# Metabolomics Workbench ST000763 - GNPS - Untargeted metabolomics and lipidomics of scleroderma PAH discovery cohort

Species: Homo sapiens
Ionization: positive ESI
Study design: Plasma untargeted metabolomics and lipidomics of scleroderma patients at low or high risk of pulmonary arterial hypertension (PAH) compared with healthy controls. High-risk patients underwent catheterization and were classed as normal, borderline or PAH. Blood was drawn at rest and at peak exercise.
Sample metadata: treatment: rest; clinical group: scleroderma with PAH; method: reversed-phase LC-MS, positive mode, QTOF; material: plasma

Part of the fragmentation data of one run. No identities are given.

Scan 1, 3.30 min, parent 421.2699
	mz:94.993 ab:9
	mz:113.000 ab:41
	mz:154.937 ab:4
	mz:169.027 ab:64
	mz:198.960 ab:15
	mz:256.994 ab:12
	mz:257.009 ab:6
	mz:272.950 ab:12
	mz:344.055 ab:11
	mz:404.146 ab:4
	mz:421.269 ab:100

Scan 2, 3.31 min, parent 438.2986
	mz:112.999 ab:18
	mz:169.026 ab:76
	mz:421.271 ab:100

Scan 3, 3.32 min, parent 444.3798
	mz:59.064 ab:31
	mz:100.115 ab:32
	mz:175.921 ab:18
	mz:310.215 ab:8
	mz:324.233 ab:46
	mz:399.245 ab:9
	mz:444.375 ab:100

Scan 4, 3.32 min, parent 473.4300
	mz:59.062 ab:58
	mz:88.074 ab:13
	mz:88.084 ab:4
	mz:88.112 ab:31
	mz:353.231 ab:62
	mz:397.220 ab:19
	mz:413.254 ab:100
	mz:413.275 ab:60
	mz:473.435 ab:92

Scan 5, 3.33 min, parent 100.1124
	mz:55.058 ab:100
	mz:83.087 ab:73
	mz:100.114 ab:63

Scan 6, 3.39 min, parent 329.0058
	mz:80.975 ab:9
	mz:98.985 ab:100
	mz:174.993 ab:48
	mz:176.987 ab:9
	mz:251.002 ab:18
	mz:252.991 ab:11
	mz:253.006 ab:5

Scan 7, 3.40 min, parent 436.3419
	mz:88.079 ab:7
	mz:100.111 ab:6
	mz:113.131 ab:4
	mz:149.025 ab:86
	mz:167.030 ab:25
	mz:271.983 ab:7
	mz:337.151 ab:7
	mz:391.285 ab:100

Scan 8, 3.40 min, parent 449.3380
	mz:59.064 ab:61
	mz:449.342 ab:100

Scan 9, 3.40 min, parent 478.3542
	mz:88.075 ab:33
	mz:88.113 ab:100
	mz:460.183 ab:13

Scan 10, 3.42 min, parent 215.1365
	mz:69.958 ab:5
	mz:71.941 ab:15
	mz:112.924 ab:9
	mz:113.951 ab:100
	mz:131.085 ab:10
	mz:131.962 ab:14
	mz:154.977 ab:71
	mz:155.012 ab:8
	mz:173.131 ab:11
	mz:174.011 ab:25

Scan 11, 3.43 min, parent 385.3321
	mz:59.065 ab:7
	mz:84.078 ab:1
	mz:100.118 ab:9
	mz:101.061 ab:4
	mz:298.203 ab:15
	mz:368.360 ab:6
	mz:385.334 ab:100

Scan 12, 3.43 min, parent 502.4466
	mz:55.057 ab:6
	mz:83.088 ab:23
	mz:88.078 ab:31
	mz:88.114 ab:18
	mz:100.113 ab:100
	mz:119.084 ab:37
	mz:133.066 ab:10
	mz:143.086 ab:12
	mz:180.110 ab:8
	mz:185.131 ab:55
	mz:335.197 ab:25
	mz:415.196 ab:12
	mz:485.263 ab:43
	mz:502.442 ab:71

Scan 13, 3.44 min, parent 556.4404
	mz:133.087 ab:13
	mz:371.222 ab:31
	mz:371.238 ab:13
	mz:413.260 ab:3
	mz:539.248 ab:13
	mz:539.346 ab:6
	mz:556.447 ab:100

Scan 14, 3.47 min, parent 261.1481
	mz:98.975 ab:92
	mz:99.979 ab:100
	mz:139.004 ab:6
	mz:139.997 ab:6
	mz:140.005 ab:24
	mz:140.998 ab:18
	mz:141.003 ab:30
	mz:158.998 ab:19
	mz:159.031 ab:93
	mz:160.000 ab:29
	mz:160.031 ab:19
	mz:160.044 ab:19
	mz:201.025 ab:36
	mz:201.061 ab:54

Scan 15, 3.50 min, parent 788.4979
	mz:59.065 ab:7
	mz:184.071 ab:80
	mz:684.425 ab:15
	mz:788.500 ab:100

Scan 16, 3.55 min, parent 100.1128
	mz:53.042 ab:4
	mz:55.058 ab:100
	mz:83.088 ab:77
	mz:100.114 ab:64

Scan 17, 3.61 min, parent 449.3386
	mz:59.063 ab:60
	mz:100.119 ab:3
	mz:366.182 ab:15
	mz:389.030 ab:5
	mz:449.337 ab:100

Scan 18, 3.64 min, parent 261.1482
	mz:98.975 ab:100
	mz:99.978 ab:25
	mz:140.001 ab:32
	mz:140.999 ab:7
	mz:141.009 ab:9
	mz:141.046 ab:17
	mz:158.998 ab:25
	mz:159.028 ab:24
	mz:160.000 ab:16
	mz:160.038 ab:18
	mz:200.062 ab:7
	mz:201.016 ab:11
	mz:201.033 ab:7
	mz:201.059 ab:32

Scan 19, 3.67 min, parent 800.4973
	mz:59.063 ab:7
	mz:783.427 ab:1
	mz:800.496 ab:100

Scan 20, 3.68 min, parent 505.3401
	mz:59.061 ab:17
	mz:188.148 ab:4
	mz:505.338 ab:100

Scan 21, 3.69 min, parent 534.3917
	mz:88.077 ab:25
	mz:88.111 ab:38
	mz:100.111 ab:15
	mz:115.094 ab:6
	mz:144.118 ab:7
	mz:149.042 ab:7
	mz:369.009 ab:74
	mz:397.044 ab:30
	mz:409.084 ab:18
	mz:419.161 ab:31
	mz:433.166 ab:12
	mz:439.126 ab:100
	mz:445.109 ab:25
	mz:517.220 ab:47

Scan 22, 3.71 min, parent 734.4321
	mz:100.112 ab:5
	mz:219.174 ab:1
	mz:523.207 ab:2
	mz:579.265 ab:6
	mz:616.176 ab:19
	mz:635.327 ab:24
	mz:674.219 ab:6
	mz:734.431 ab:100

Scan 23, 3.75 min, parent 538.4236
	mz:86.101 ab:2
	mz:100.114 ab:2
	mz:104.107 ab:9
	mz:184.076 ab:6
	mz:203.100 ab:3
	mz:281.057 ab:4
	mz:283.043 ab:3
	mz:371.252 ab:10
	mz:386.291 ab:3
	mz:404.309 ab:3
	mz:439.309 ab:4
	mz:477.260 ab:3
	mz:521.151 ab:4
	mz:538.418 ab:100

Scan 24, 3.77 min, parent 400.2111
	mz:88.074 ab:100
	mz:88.115 ab:70
	mz:271.148 ab:40
	mz:278.957 ab:40
	mz:339.971 ab:67

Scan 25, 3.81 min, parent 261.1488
	mz:98.976 ab:100
	mz:99.981 ab:50
	mz:140.001 ab:23
	mz:141.003 ab:21
	mz:158.998 ab:40
	mz:159.032 ab:22
	mz:159.998 ab:20
	mz:160.030 ab:17
	mz:160.043 ab:13
	mz:180.974 ab:14
	mz:200.058 ab:12
	mz:201.024 ab:9
	mz:201.061 ab:9
	mz:220.052 ab:26

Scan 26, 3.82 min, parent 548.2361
	mz:159.085 ab:17
	mz:175.054 ab:10
	mz:175.079 ab:14
	mz:217.125 ab:100
	mz:236.136 ab:4
	mz:291.132 ab:4
	mz:291.146 ab:22
	mz:355.066 ab:7
	mz:531.221 ab:15
	mz:531.295 ab:15
	mz:548.234 ab:36

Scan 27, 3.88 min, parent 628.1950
	mz:207.034 ab:8
	mz:223.063 ab:26
	mz:266.999 ab:23
	mz:281.049 ab:24
	mz:297.082 ab:7
	mz:341.017 ab:21
	mz:355.070 ab:100
	mz:371.102 ab:100
	mz:429.091 ab:16
	mz:445.119 ab:30
	mz:593.159 ab:9
	mz:611.166 ab:5
	mz:628.197 ab:58

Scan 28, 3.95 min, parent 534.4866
	mz:84.083 ab:8
	mz:100.115 ab:43
	mz:143.157 ab:22
	mz:144.159 ab:13
	mz:340.988 ab:12
	mz:397.042 ab:56
	mz:427.080 ab:45
	mz:433.170 ab:30
	mz:435.295 ab:9
	mz:439.129 ab:100
	mz:452.370 ab:14
	mz:474.280 ab:9
	mz:517.416 ab:15
	mz:534.487 ab:96

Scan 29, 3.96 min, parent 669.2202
	mz:59.063 ab:20
	mz:203.152 ab:5
	mz:219.171 ab:22
	mz:219.185 ab:9
	mz:545.078 ab:12
	mz:596.352 ab:39
	mz:616.185 ab:9
	mz:669.216 ab:100

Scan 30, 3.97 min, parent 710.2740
	mz:59.063 ab:1
	mz:83.085 ab:3
	mz:100.115 ab:25
	mz:599.039 ab:8
	mz:615.078 ab:5
	mz:650.129 ab:30
	mz:710.279 ab:100

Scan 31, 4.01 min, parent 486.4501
	mz:88.114 ab:83
	mz:100.114 ab:100
	mz:299.170 ab:5
	mz:399.244 ab:34

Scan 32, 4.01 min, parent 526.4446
	mz:83.084 ab:10
	mz:85.107 ab:10
	mz:88.114 ab:80
	mz:100.111 ab:14
	mz:103.037 ab:12
	mz:133.086 ab:26
	mz:165.162 ab:10
	mz:207.178 ab:5
	mz:327.201 ab:43
	mz:341.185 ab:100
	mz:375.243 ab:29
	mz:526.452 ab:66

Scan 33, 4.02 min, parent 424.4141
	mz:89.062 ab:11
	mz:100.113 ab:45
	mz:133.085 ab:21
	mz:208.171 ab:38
	mz:239.147 ab:55
	mz:308.253 ab:12
	mz:323.223 ab:20
	mz:325.284 ab:100
	mz:325.324 ab:15
	mz:389.257 ab:8
	mz:406.315 ab:8
	mz:407.337 ab:23
	mz:407.390 ab:8
	mz:424.414 ab:33

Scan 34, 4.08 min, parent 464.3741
	mz:74.098 ab:100
	mz:192.076 ab:6
	mz:207.029 ab:10
	mz:223.065 ab:10
	mz:281.054 ab:24
	mz:281.193 ab:8
	mz:355.062 ab:62
	mz:431.082 ab:16
	mz:447.110 ab:36

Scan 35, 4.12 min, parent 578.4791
	mz:100.112 ab:10
	mz:293.213 ab:5
	mz:321.244 ab:7
	mz:391.328 ab:5
	mz:419.350 ab:25
	mz:461.365 ab:14
	mz:479.374 ab:100
	mz:543.478 ab:14
	mz:561.487 ab:38
	mz:578.480 ab:91

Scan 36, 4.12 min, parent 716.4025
	mz:119.088 ab:13
	mz:244.997 ab:7
	mz:285.168 ab:7
	mz:431.238 ab:6
	mz:451.172 ab:8
	mz:507.230 ab:15
	mz:539.296 ab:5
	mz:563.274 ab:11
	mz:565.281 ab:6
	mz:565.301 ab:10
	mz:616.164 ab:16
	mz:617.179 ab:100
	mz:699.374 ab:55
	mz:716.393 ab:42

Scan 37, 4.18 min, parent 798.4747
	mz:119.089 ab:4
	mz:149.025 ab:3
	mz:184.072 ab:3
	mz:279.157 ab:2
	mz:391.288 ab:16
	mz:431.224 ab:2
	mz:563.272 ab:3
	mz:699.351 ab:3
	mz:699.369 ab:11
	mz:736.237 ab:1
	mz:738.281 ab:3
	mz:780.519 ab:2
	mz:780.588 ab:2
	mz:798.478 ab:100

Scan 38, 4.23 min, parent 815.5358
	mz:88.077 ab:7
	mz:88.115 ab:1
	mz:100.115 ab:1
	mz:184.072 ab:6
	mz:185.074 ab:1
	mz:185.086 ab:1
	mz:490.388 ab:2
	mz:635.396 ab:1
	mz:675.422 ab:3
	mz:753.357 ab:1
	mz:755.346 ab:1
	mz:755.396 ab:3
	mz:797.509 ab:1
	mz:815.535 ab:100

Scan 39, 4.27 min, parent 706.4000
	mz:88.071 ab:2
	mz:88.078 ab:6
	mz:88.114 ab:29
	mz:184.068 ab:2
	mz:606.334 ab:3
	mz:619.183 ab:11
	mz:646.191 ab:8
	mz:646.300 ab:3
	mz:706.402 ab:100

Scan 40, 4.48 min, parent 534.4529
	mz:100.113 ab:22
	mz:143.157 ab:5
	mz:267.163 ab:5
	mz:295.190 ab:5
	mz:309.206 ab:5
	mz:323.220 ab:5
	mz:361.323 ab:10
	mz:397.044 ab:16
	mz:417.354 ab:6
	mz:427.075 ab:8
	mz:435.346 ab:100
	mz:439.132 ab:27
	mz:474.261 ab:34
	mz:534.448 ab:34

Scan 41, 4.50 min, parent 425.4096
	mz:88.077 ab:100
	mz:88.113 ab:74
	mz:172.981 ab:6
	mz:326.295 ab:12
	mz:425.414 ab:51

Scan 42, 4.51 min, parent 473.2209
	mz:147.020 ab:12
	mz:165.031 ab:4
	mz:229.002 ab:4
	mz:305.035 ab:5
	mz:361.096 ab:11
	mz:417.160 ab:100
	mz:473.224 ab:45

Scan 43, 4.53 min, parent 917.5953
	mz:100.112 ab:4
	mz:622.303 ab:1
	mz:793.461 ab:4
	mz:818.490 ab:5
	mz:917.605 ab:100

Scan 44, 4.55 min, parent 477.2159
	mz:215.142 ab:11
	mz:223.051 ab:17
	mz:243.175 ab:5
	mz:271.206 ab:18
	mz:279.114 ab:28
	mz:305.034 ab:17
	mz:335.177 ab:59
	mz:361.097 ab:39
	mz:417.160 ab:100
	mz:477.218 ab:6

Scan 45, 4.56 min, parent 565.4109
	mz:100.113 ab:10
	mz:104.110 ab:8
	mz:184.069 ab:7
	mz:223.049 ab:13
	mz:279.111 ab:12
	mz:413.318 ab:100
	mz:431.331 ab:10
	mz:431.343 ab:36
	mz:453.143 ab:10
	mz:505.224 ab:11
	mz:505.262 ab:11
	mz:509.182 ab:47
	mz:509.200 ab:11
	mz:548.343 ab:46

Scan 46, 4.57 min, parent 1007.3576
	mz:479.078 ab:5
	mz:895.228 ab:45
	mz:951.296 ab:26
	mz:1007.359 ab:100

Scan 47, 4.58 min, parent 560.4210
	mz:70.072 ab:1
	mz:88.076 ab:8
	mz:88.114 ab:32
	mz:417.161 ab:13
	mz:417.250 ab:10
	mz:473.321 ab:17
	mz:560.425 ab:100

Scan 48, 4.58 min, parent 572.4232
	mz:100.113 ab:16
	mz:215.142 ab:3
	mz:223.050 ab:3
	mz:271.200 ab:6
	mz:279.116 ab:8
	mz:305.134 ab:3
	mz:335.173 ab:15
	mz:361.096 ab:16
	mz:361.197 ab:11
	mz:417.163 ab:71
	mz:417.255 ab:13
	mz:473.212 ab:6
	mz:473.315 ab:14
	mz:572.425 ab:100

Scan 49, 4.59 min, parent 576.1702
	mz:299.030 ab:14
	mz:315.054 ab:6
	mz:463.026 ab:7
	mz:463.056 ab:32
	mz:479.089 ab:99
	mz:520.111 ab:100
	mz:576.171 ab:66

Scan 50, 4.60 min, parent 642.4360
	mz:119.085 ab:6
	mz:239.235 ab:6
	mz:385.297 ab:18
	mz:456.120 ab:4
	mz:457.129 ab:5
	mz:487.342 ab:10
	mz:505.354 ab:20
	mz:512.184 ab:5
	mz:513.198 ab:11
	mz:569.259 ab:20
	mz:621.300 ab:6
	mz:625.319 ab:100
	mz:625.407 ab:43
	mz:642.443 ab:33

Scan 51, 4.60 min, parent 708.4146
	mz:88.077 ab:9
	mz:88.113 ab:100
	mz:509.184 ab:6
	mz:565.248 ab:6
	mz:621.311 ab:57

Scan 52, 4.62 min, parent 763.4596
	mz:143.118 ab:6
	mz:143.155 ab:100
	mz:703.303 ab:14
	mz:763.457 ab:42

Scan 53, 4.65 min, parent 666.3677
	mz:509.184 ab:13
	mz:565.248 ab:9
	mz:621.310 ab:100
	mz:666.368 ab:96

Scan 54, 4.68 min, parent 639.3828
	mz:223.052 ab:6
	mz:272.209 ab:5
	mz:279.115 ab:6
	mz:280.118 ab:5
	mz:335.178 ab:6
	mz:336.181 ab:8
	mz:453.123 ab:7
	mz:454.127 ab:11
	mz:509.186 ab:17
	mz:510.188 ab:33
	mz:565.248 ab:8
	mz:566.251 ab:36
	mz:621.311 ab:5
	mz:622.312 ab:100

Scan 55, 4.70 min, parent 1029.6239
	mz:509.185 ab:7
	mz:510.182 ab:4
	mz:565.251 ab:6
	mz:566.250 ab:6
	mz:621.311 ab:71
	mz:622.314 ab:100
	mz:638.341 ab:23
	mz:639.341 ab:30
	mz:1029.625 ab:19

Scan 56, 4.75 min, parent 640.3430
	mz:455.129 ab:4
	mz:510.189 ab:10
	mz:511.192 ab:19
	mz:566.251 ab:4
	mz:567.254 ab:17
	mz:622.314 ab:5
	mz:623.317 ab:100
	mz:640.344 ab:18

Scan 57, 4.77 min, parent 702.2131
	mz:207.032 ab:4
	mz:223.065 ab:15
	mz:267.000 ab:15
	mz:281.052 ab:18
	mz:297.079 ab:9
	mz:341.021 ab:26
	mz:355.071 ab:62
	mz:371.104 ab:59
	mz:429.093 ab:50
	mz:445.122 ab:42
	mz:463.134 ab:3
	mz:667.169 ab:8
	mz:667.197 ab:3
	mz:702.214 ab:100

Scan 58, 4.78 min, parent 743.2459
	mz:59.062 ab:13
	mz:743.241 ab:100

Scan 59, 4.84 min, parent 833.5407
	mz:219.175 ab:36
	mz:324.116 ab:2
	mz:380.181 ab:5
	mz:486.214 ab:3
	mz:542.284 ab:15
	mz:598.345 ab:18
	mz:704.389 ab:8
	mz:760.450 ab:22
	mz:770.519 ab:4
	mz:816.514 ab:59
	mz:833.544 ab:100

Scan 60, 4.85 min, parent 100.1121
	mz:53.042 ab:5
	mz:55.058 ab:100
	mz:83.087 ab:68
	mz:100.115 ab:60

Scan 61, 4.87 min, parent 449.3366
	mz:59.063 ab:79
	mz:350.339 ab:48
	mz:360.972 ab:18
	mz:449.330 ab:100

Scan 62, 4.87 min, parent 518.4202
	mz:83.087 ab:4
	mz:100.112 ab:54
	mz:435.244 ab:11
	mz:458.277 ab:5
	mz:518.422 ab:100

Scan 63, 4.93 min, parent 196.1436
	mz:54.939 ab:6
	mz:69.964 ab:17
	mz:71.939 ab:6
	mz:113.952 ab:100
	mz:154.979 ab:86
	mz:196.146 ab:15

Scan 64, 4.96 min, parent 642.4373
	mz:385.292 ab:8
	mz:505.342 ab:6
	mz:505.378 ab:4
	mz:519.327 ab:5
	mz:569.252 ab:8
	mz:625.297 ab:8
	mz:625.333 ab:21
	mz:625.406 ab:100
	mz:642.442 ab:55

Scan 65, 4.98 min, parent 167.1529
	mz:79.056 ab:10
	mz:84.085 ab:15
	mz:93.058 ab:5
	mz:108.084 ab:50
	mz:110.096 ab:3
	mz:125.070 ab:22
	mz:125.103 ab:11
	mz:125.110 ab:35
	mz:149.021 ab:14
	mz:149.095 ab:10
	mz:167.152 ab:100

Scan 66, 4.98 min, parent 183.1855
	mz:84.085 ab:5
	mz:183.182 ab:100

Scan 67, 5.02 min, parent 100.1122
	mz:53.041 ab:5
	mz:55.058 ab:100
	mz:83.088 ab:66
	mz:100.114 ab:56

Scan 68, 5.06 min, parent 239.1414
	mz:105.033 ab:43
	mz:110.038 ab:26
	mz:114.027 ab:10
	mz:127.052 ab:14
	mz:127.090 ab:7
	mz:152.068 ab:4
	mz:155.042 ab:8
	mz:155.048 ab:17
	mz:163.075 ab:30
	mz:170.081 ab:4
	mz:197.089 ab:24
	mz:239.138 ab:100

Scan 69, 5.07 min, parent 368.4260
	mz:60.082 ab:2
	mz:84.083 ab:1
	mz:88.111 ab:1
	mz:100.114 ab:11
	mz:127.089 ab:1
	mz:171.079 ab:3
	mz:225.114 ab:1
	mz:269.181 ab:5
	mz:351.239 ab:4
	mz:368.426 ab:100

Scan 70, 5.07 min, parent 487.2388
	mz:117.008 ab:4
	mz:147.023 ab:7
	mz:147.115 ab:12
	mz:165.030 ab:8
	mz:361.094 ab:21
	mz:417.141 ab:19
	mz:417.162 ab:100
	mz:487.238 ab:64

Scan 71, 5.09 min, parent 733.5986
	mz:184.073 ab:29
	mz:675.542 ab:100
	mz:733.594 ab:20

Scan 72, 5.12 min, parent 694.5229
	mz:74.097 ab:9
	mz:579.537 ab:100
	mz:694.529 ab:53

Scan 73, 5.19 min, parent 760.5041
	mz:184.073 ab:24
	mz:701.562 ab:10
	mz:702.559 ab:100

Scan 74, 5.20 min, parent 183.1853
	mz:55.058 ab:24
	mz:56.974 ab:33
	mz:59.064 ab:100
	mz:101.105 ab:37
	mz:141.098 ab:39

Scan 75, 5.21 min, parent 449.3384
	mz:59.063 ab:33
	mz:241.065 ab:4
	mz:350.334 ab:26
	mz:350.355 ab:13
	mz:419.242 ab:9
	mz:449.341 ab:100

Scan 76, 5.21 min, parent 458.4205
	mz:88.110 ab:20
	mz:156.141 ab:2
	mz:174.148 ab:24
	mz:325.318 ab:21
	mz:458.416 ab:100

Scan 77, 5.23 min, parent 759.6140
	mz:184.074 ab:27
	mz:701.560 ab:100

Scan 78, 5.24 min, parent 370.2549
	mz:86.092 ab:20
	mz:162.948 ab:100
	mz:173.130 ab:28
	mz:262.244 ab:17
	mz:361.256 ab:35

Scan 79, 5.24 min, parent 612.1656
	mz:207.033 ab:16
	mz:223.066 ab:23
	mz:266.998 ab:10
	mz:281.051 ab:100
	mz:297.080 ab:72
	mz:299.058 ab:6
	mz:355.072 ab:92
	mz:373.069 ab:5
	mz:595.125 ab:27
	mz:595.156 ab:15
	mz:612.169 ab:30

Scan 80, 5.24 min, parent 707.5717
	mz:494.496 ab:2
	mz:500.488 ab:3
	mz:524.499 ab:18
	mz:648.497 ab:30
	mz:690.457 ab:1
	mz:707.563 ab:100

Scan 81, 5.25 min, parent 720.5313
	mz:100.113 ab:6
	mz:621.347 ab:100
	mz:720.533 ab:28

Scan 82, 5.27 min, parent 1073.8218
	mz:540.476 ab:5
	mz:664.470 ab:12
	mz:723.541 ab:100
	mz:724.555 ab:4
	mz:1073.815 ab:63

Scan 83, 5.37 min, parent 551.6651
	mz:59.062 ab:23
	mz:83.087 ab:10
	mz:100.111 ab:2
	mz:551.663 ab:100

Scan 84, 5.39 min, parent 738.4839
	mz:88.113 ab:31
	mz:118.123 ab:9
	mz:184.072 ab:28
	mz:651.370 ab:21
	mz:721.447 ab:100

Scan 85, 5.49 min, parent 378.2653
	mz:201.050 ab:16
	mz:255.990 ab:5
	mz:256.968 ab:13
	mz:257.969 ab:12
	mz:279.093 ab:100

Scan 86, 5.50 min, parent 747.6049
	mz:184.072 ab:47
	mz:689.565 ab:32
	mz:729.586 ab:5
	mz:741.561 ab:4
	mz:742.564 ab:2
	mz:747.601 ab:100

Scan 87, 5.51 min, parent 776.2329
	mz:281.051 ab:21
	mz:341.017 ab:18
	mz:355.068 ab:38
	mz:371.097 ab:37
	mz:415.046 ab:9
	mz:429.086 ab:22
	mz:445.122 ab:14
	mz:503.101 ab:12
	mz:593.457 ab:19
	mz:617.188 ab:10
	mz:717.440 ab:20
	mz:741.198 ab:15
	mz:749.577 ab:8
	mz:776.236 ab:100

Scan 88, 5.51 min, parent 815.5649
	mz:184.081 ab:3
	mz:186.074 ab:3
	mz:219.173 ab:37
	mz:233.193 ab:33
	mz:626.527 ab:25
	mz:753.518 ab:9
	mz:755.532 ab:7
	mz:757.514 ab:20
	mz:757.551 ab:36
	mz:798.500 ab:2
	mz:798.520 ab:5
	mz:798.544 ab:7
	mz:804.566 ab:17
	mz:815.563 ab:100

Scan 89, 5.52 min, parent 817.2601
	mz:59.064 ab:30
	mz:179.106 ab:9
	mz:184.073 ab:9
	mz:219.177 ab:16
	mz:730.533 ab:20
	mz:730.554 ab:12
	mz:758.565 ab:6
	mz:800.494 ab:6
	mz:800.538 ab:18
	mz:817.261 ab:100

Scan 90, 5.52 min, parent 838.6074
	mz:184.073 ab:13
	mz:753.523 ab:11
	mz:780.552 ab:100
	mz:838.606 ab:20

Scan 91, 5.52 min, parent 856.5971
	mz:59.067 ab:6
	mz:184.073 ab:100
	mz:550.353 ab:17
	mz:631.432 ab:47
	mz:693.453 ab:20
	mz:796.535 ab:21
	mz:796.565 ab:84
	mz:798.553 ab:100
	mz:798.596 ab:42
	mz:842.497 ab:32
